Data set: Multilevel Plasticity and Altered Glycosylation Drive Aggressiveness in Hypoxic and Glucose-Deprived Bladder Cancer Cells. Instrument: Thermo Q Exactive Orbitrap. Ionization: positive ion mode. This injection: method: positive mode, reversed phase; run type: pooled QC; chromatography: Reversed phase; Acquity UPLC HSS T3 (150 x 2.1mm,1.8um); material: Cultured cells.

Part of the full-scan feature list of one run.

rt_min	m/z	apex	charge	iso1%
14.48	136.0386	2.2e5	-	-
14.48	689.5573	6.2e4	-	-
14.48	690.5385	5.2e4	-	-
14.48	123.0807	4.1e4	-	-
14.51	314.1462	5.1e4	-	-
14.53	559.4888	5.3e4	-	-
14.53	451.3416	4.5e4	-	-
14.55	596.5076	7.2e4	-	-
14.55	442.3464	5.8e4	-	-
14.55	151.1117	5.1e4	-	-
14.55	910.2341	5.0e4	-	-
14.55	558.4355	4.8e4	-	-
14.58	686.1994	2.6e5	-	-
14.58	537.1653	5.0e4	-	-
14.58	610.1824	4.7e4	-	-
14.58	580.4586	4.2e4	-	-
14.60	510.4383	5.9e4	-	-
14.60	495.4392	5.6e4	-	-
14.60	512.4003	4.6e4	-	-
14.62	544.4620	2.2e5	-	-
14.62	541.4987	5.6e4	-	-
14.62	909.2346	5.5e4	-	-
14.62	444.4561	5.0e4	-	-
14.62	508.4868	5.0e4	-	-
14.64	510.4792	1.4e5	-	-
14.64	509.5115	4.2e4	-	-
14.64	388.3929	3.7e4	-	-
14.67	576.4797	1.4e5	-	-
14.67	534.4789	1.3e5	-	-
14.67	156.0514	7.9e4	-	-
14.67	595.4883	7.3e4	-	-
14.67	130.0433	5.9e4	-	-
14.67	604.5104	5.4e4	-	-
14.67	471.4194	5.0e4	-	-
14.67	730.5362	4.8e4	-	-
14.67	523.4894	4.7e4	-	-
14.69	564.4798	2.4e5	-	-
14.69	543.4991	6.1e4	-	-
14.69	188.1432	5.1e4	-	-
14.69	1023.8949	4.8e4	-	-
